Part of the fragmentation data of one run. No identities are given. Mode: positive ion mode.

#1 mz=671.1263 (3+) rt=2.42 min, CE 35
164.8457  32
173.4646  39
174.4303  28
177.1113  100
180.8473  36
189.9745  32
221.1378  44
237.4904  36
260.1398  35
262.2582  39
281.5907  37
596.2785  46
840.8019  44
1435.0533  49

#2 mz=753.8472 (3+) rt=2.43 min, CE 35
173.4596  33
175.0959  12
177.1113  100
199.1247  23
219.1224  13
221.1374  44
229.2339  11
229.6509  41
243.1498  15
248.3231  12
251.6641  14
265.1635  14
268.7734  10
295.6900  10
331.9038  12
341.3412  39
341.5812  11
355.7900  13
385.3682  24
386.3728  11
397.2451  22
421.9019  11
484.0385  11
485.2937  12
609.3953  12
748.5082  19
753.8513  19
774.1368  11
818.3245  14
872.5273  17
975.4960  13
1056.2227  14
1168.8568  14
1205.4517  15
1297.5513  14
1755.0310  14

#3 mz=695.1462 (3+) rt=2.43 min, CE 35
173.4573  100
173.4668  48
177.1114  67
184.2153  10
198.6828  10
199.1246  30
205.0422  11
221.1376  46
243.1502  16
266.8498  12
274.3727  13
283.6568  12
285.3124  11
341.3400  15
353.2161  17
355.7915  20
374.8557  13
377.8035  13
380.1896  12
424.0055  13
675.9931  13
706.3441  17
855.0074  14
937.1969  14
1129.0151  15
1212.8400  18

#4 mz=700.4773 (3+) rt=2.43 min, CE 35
173.4581  100
173.4675  24
175.0955  8
177.1114  79
199.1249  24
199.6264  13
207.6375  8
221.1376  48
230.1535  8
243.1511  20
265.1634  15
270.8390  11
292.4669  9
309.1899  9
313.3092  31
327.2004  8
341.7769  10
353.2158  10
357.3360  16
363.7883  8
397.2416  9
441.2671  9
485.3401  8
586.4305  9
694.7964  10
700.4838  13
777.5364  9
797.4855  9
830.7482  8
855.0263  9
855.5161  9
908.5583  9
909.6184  9
910.6224  9
954.1498  9
1023.9286  8

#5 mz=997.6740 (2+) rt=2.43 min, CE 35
162.7325  12
173.4567  25
173.4643  28
177.1111  44
179.7074  13
221.1376  34
221.5350  16
229.4167  14
243.3183  14
305.5620  14
313.3091  29
324.2502  15
355.0664  18
397.2386  15
445.7958  14
462.0039  14
507.9842  16
631.2331  18
745.9538  16
989.6577  23
997.6830  100
1263.8724  17
1714.1222  18
1916.8092  33

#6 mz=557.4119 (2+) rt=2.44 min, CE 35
107.1249  6
117.0905  8
117.7320  7
133.0033  7
133.0853  58
140.5102  7
145.8513  9
146.0934  10
147.8088  8
157.2067  8
161.1166  9
163.2831  8
173.4608  100
177.1115  24
211.4269  10
216.6019  9
221.1382  19
262.5623  9
341.1217  10
372.5477  10
406.7810  10
549.9012  12
559.5154  14
937.8007  11

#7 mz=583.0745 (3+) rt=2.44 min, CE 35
160.4675  39
162.0490  34
173.4621  86
176.3707  32
177.1113  100
177.6257  32
199.1245  42
221.1377  54
222.7021  32
231.8200  31
238.1425  37
385.1763  34
385.4045  42
408.7561  40
483.4382  41
692.9465  49
771.9763  45
882.1124  42
1064.0219  40
1646.6569  42

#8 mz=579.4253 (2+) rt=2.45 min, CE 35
108.5628  5
117.8556  5
124.0802  15
124.8937  6
129.2352  7
133.0853  86
155.0986  10
172.1175  7
173.4583  100
173.4678  21
177.1113  47
220.2795  8
221.0012  9
221.1376  29
248.1992  10
276.7675  8
305.2339  9
309.1898  10
338.7861  9
346.9243  9
631.6909  10
673.8461  10
922.9323  11

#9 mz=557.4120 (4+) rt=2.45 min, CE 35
173.4571  31
173.4643  39
177.1116  47
181.2502  19
208.7560  21
216.4099  25
221.1378  48
225.3408  24
243.1499  23
258.9774  23
281.7427  23
331.0238  28
359.2133  27
455.5580  26
559.5152  100
617.7732  24
689.3405  29
710.0823  26
714.9631  25
740.6129  27
897.4603  29
1032.1470  31
1052.0704  31
1762.0027  33
1978.3237  30

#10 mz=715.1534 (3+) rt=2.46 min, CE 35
171.8101  14
173.4563  100
173.4660  93
175.2580  13
177.1114  97
194.2050  16
199.1246  26
207.6378  19
221.1373  60
229.6512  17
243.1486  15
251.6640  28
265.1637  28
301.8181  16
313.3100  28
319.7631  16
357.3355  20
406.8297  17
433.9797  18
695.0113  19
855.5232  20
887.5896  20
1282.8938  19
1448.1925  19

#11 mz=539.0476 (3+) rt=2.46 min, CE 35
173.4610  100
177.1116  27
177.3645  14
221.1369  31
231.2571  18
387.4719  15
459.6635  17
595.7062  16
602.9545  17
728.3712  18
745.3979  16
906.9032  16
1019.8322  19
1265.4015  20
1332.0479  22
1597.4181  17

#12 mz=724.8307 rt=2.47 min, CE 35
83.0855  6
85.1014  7
85.8694  6
87.0442  26
89.0599  100
97.1013  8
117.0913  12
125.9337  5
131.0703  6
133.0863  75
146.8363  5
177.1127  27
178.1165  6
221.1392  16
346.0964  6
359.0737  6
377.1311  6
510.0505  6
555.3009  6
610.1086  5
640.0627  6
657.3729  6

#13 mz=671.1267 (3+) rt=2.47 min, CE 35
163.9954  14
173.4570  100
173.4665  56
177.1114  50
182.5246  15
199.1246  17
199.1809  17
210.0474  16
221.1378  36
233.3414  14
291.7256  14
313.3094  21
429.4293  15
456.6935  15
665.7786  16
863.3246  18
999.2435  17

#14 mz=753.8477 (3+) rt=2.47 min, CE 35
173.4630  34
177.1113  100
192.5689  16
199.1243  30
217.6938  20
221.1374  52
229.4785  17
243.1509  32
265.1638  29
297.0568  20
309.1908  21
310.4641  17
341.3407  19
379.5397  22
457.5317  21
460.2794  23
513.8077  20
629.2841  19
753.8470  24
987.6006  21
1031.6381  19
1855.1067  22

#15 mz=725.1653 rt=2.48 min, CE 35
86.0374  13
87.0440  28
89.0599  100
133.0863  62
142.9170  13
161.9095  13
172.8966  15
176.9299  11
177.1124  29
200.8883  12
221.1393  14
439.0999  14
654.0640  14

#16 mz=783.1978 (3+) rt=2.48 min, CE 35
173.4597  62
174.8903  29
177.1113  100
194.4460  24
195.4068  26
199.1242  29
213.5906  23
221.1381  71
229.6507  31
328.4199  29
341.3409  30
607.4235  34
783.2012  30
1085.0679  36

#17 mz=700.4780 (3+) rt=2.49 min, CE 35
172.1382  7
173.4544  16
173.4635  100
177.1115  44
177.2285  8
187.4720  8
199.1246  16
206.5782  8
221.1376  24
224.8364  8
243.1510  11
265.1632  10
275.4495  9
313.3087  11
327.1980  8
353.2150  11
357.3355  12
380.2245  10
430.1169  10
445.9166  11
481.6402  10
683.5290  27
875.7629  11
1024.8446  10
1913.5404  10

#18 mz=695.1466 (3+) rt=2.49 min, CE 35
156.2096  33
156.4623  37
160.3244  32
173.4573  53
173.4643  64
177.1115  100
221.1377  53
265.1652  39
266.6554  45
303.5203  42
329.1266  46
558.4484  44
665.2644  44

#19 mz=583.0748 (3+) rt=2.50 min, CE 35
149.5419  7
173.4600  100
177.1114  21
185.5027  9
221.1378  11
224.6544  9
240.3078  11
318.9389  9
331.3323  11
386.6868  9
415.4348  9
538.5357  12
1270.5847  11
1435.3396  11
1505.8021  11

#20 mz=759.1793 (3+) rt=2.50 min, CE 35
173.4560  58
173.4646  81
177.1115  100
194.9789  35
212.2897  33
221.1373  65
266.6683  36
273.7707  39
300.7966  38
313.3093  47
412.5245  43
549.2589  41
662.3655  45
753.4999  46
945.2399  42
1916.8073  69

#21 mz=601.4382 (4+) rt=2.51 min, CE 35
159.2292  8
167.0383  9
167.8653  7
173.4626  100
177.1114  24
212.2714  9
228.3410  9
244.0230  9
268.4261  11
297.2003  10
410.2178  10
431.0253  10
469.3374  13
564.1819  10
593.9255  12
693.1066  12
784.4590  11

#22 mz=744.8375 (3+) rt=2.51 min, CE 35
173.4636  100
177.1114  25
206.5666  10
206.9675  9
221.1377  15
296.7190  10
318.1367  9
363.7896  15
414.7775  10
458.8810  10
540.3723  10
540.4819  10
699.5919  11
727.5555  25
744.8393  12
803.2231  10
1363.9207  11

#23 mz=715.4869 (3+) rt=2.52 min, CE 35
167.6229  10
173.4547  37
173.4646  100
177.1117  17
191.3073  11
193.3009  11
194.1463  10
222.8862  10
239.8313  13
356.8803  11
466.4023  12
657.3491  12
678.6644  14
1229.1636  14
1477.6245  12
1705.6918  14
1916.8127  18

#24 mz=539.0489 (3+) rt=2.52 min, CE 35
136.5245  11
149.5107  12
153.5360  14
166.7006  13
173.4616  100
177.1111  34
283.2815  20
318.0868  15
323.8967  16
364.7504  17
505.2343  20
669.8456  16
992.9121  17
1205.5918  19
1574.5443  22

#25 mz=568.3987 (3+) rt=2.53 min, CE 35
141.7878  8
143.9615  8
144.5512  8
145.6819  9
173.4552  43
173.4647  100
177.1117  12
199.1248  13
219.9761  11
229.1828  11
289.3355  10
303.7803  13
611.9221  12
611.9865  12
650.1965  14
1058.4377  11
1335.9712  12
1528.2063  15

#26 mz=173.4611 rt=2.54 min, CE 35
50.8368  13
61.4065  10
75.1109  11
81.2745  12
98.8503  11
120.4329  11
143.1562  13
173.4582  100

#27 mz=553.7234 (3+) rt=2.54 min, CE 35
145.2230  5
152.9905  5
157.1591  5
173.4592  100
176.1809  6
177.1115  24
215.1664  7
221.1375  8
223.0624  9
275.8645  6
315.4834  7
355.0697  19
371.1004  11
386.8209  7
432.6762  7
508.7752  7
508.8189  6
536.4603  10
597.3881  7
696.4405  7
769.4062  7

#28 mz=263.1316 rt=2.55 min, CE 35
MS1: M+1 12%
71.0600  8
88.0211  24
171.7956  7
193.0789  18
195.0222  7
218.1290  6
260.0508  8
263.1316  100

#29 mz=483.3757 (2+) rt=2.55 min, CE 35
101.8918  4
101.9579  3
109.3963  4
123.2813  4
129.4735  4
131.1644  4
133.0851  18
133.1971  4
133.3756  4
145.6459  5
173.4608  100
176.3501  5
177.1115  12
177.3474  7
221.8022  5
284.1785  6
302.8364  7
317.8010  5
339.8500  6
340.2084  7
469.9741  6
497.1538  6

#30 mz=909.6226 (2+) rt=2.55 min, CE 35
147.3323  47
147.3410  41
147.3495  44
147.3589  65
147.3669  54
147.3758  65
156.3305  34
173.4607  100
177.4309  44
191.6573  40
235.3437  38
237.9981  39
279.0636  41
450.2025  44
496.1678  47
909.6273  100

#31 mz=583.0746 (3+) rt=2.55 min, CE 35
147.0810  10
154.1055  9
166.4404  11
173.4567  100
173.4664  70
176.3164  10
177.1116  22
178.4250  12
182.8524  11
199.1249  18
221.1370  21
247.2910  11
252.5744  11
291.1779  11
300.3085  13
313.3087  12
385.3592  14
397.6763  14
538.5352  29
1635.0127  18

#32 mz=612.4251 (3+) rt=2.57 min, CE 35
173.4568  100
173.4664  60
176.4663  14
177.1115  46
199.1241  14
206.5219  18
215.7052  19
505.4577  18
579.4221  20
595.4764  50
976.8955  16
1014.0425  18
1477.6224  19
1602.8529  20

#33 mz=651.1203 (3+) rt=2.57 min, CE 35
167.5240  30
173.4579  60
174.3181  31
177.1114  100
342.6284  34
450.7992  36
819.5035  43
1280.9823  47
1327.9208  45
1354.9310  50
1415.4438  39
1676.6866  43

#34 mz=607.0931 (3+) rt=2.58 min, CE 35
158.4913  11
166.9691  9
173.4628  100
175.0967  11
177.1115  27
177.4897  10
203.8151  9
221.1375  26
233.8506  11
290.4160  11
310.6075  11
569.3949  12
591.3555  21
721.5789  11
796.9174  11
954.4280  13
966.5684  13
1143.4293  11
1228.3542  13

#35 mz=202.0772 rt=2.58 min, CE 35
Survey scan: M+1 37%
57.3295  3
60.2105  3
75.3564  3
82.9307  3
87.7640  3
89.0119  2
102.6434  3
114.6247  3
132.4623  3
140.2303  3
173.4625  11
202.0768  100

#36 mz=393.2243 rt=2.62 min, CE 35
113.1198  100

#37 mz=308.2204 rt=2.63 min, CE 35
290.2107  39
308.2210  100

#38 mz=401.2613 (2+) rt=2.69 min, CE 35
87.0437  8
89.0592  100
89.4291  3
89.7580  3
89.9066  3
90.0624  5
97.6924  3
99.6809  4
102.0670  10
103.3854  4
119.2400  5
120.5990  4
123.7877  6
127.6463  5
131.0694  8
133.0852  96
145.0920  7
147.3361  6
147.3458  8
147.3568  13
147.3655  11
147.3760  7
173.4614  17
177.1113  46
182.1147  7
185.6882  6
199.1248  23
221.1375  23
221.6957  6
384.2357  9
459.2819  9
591.3553  16
635.3835  8

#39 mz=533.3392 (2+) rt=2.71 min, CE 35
102.0670  6
124.0800  5
131.0697  6
133.0853  100
134.0885  6
155.0984  7
173.4602  5
175.0957  6
177.1114  40
199.1244  15
199.6264  3
221.1375  24
229.6505  5
239.1478  5
243.1505  7
265.1637  4
273.6773  4
283.1743  6
309.1896  6
353.2163  5
397.2427  3
516.3127  7
516.8142  5
524.8259  8
525.3270  5
679.4123  4
696.4398  4
723.4368  9
740.4619  5
767.4612  6
784.4855  8
811.4868  5
828.5121  6
872.5401  3
916.5588  5
917.5711  3

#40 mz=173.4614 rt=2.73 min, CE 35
57.7938  36
71.6768  37
107.8806  34
117.9187  36
147.3372  40
147.3451  44
147.3569  65
147.3644  76
147.3752  64
173.4621  100

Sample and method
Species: Homo sapiens
Acquired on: Obitrap ID-X Tribrid
Study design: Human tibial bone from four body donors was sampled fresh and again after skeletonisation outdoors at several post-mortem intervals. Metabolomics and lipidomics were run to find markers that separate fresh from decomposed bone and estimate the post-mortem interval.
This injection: method: HILIC, positive ESI, metabolomics; time: 219 days post-mortem; decomposition stage: Skeletonised; material: tibial bone; clinical group: deceased body donor
Project: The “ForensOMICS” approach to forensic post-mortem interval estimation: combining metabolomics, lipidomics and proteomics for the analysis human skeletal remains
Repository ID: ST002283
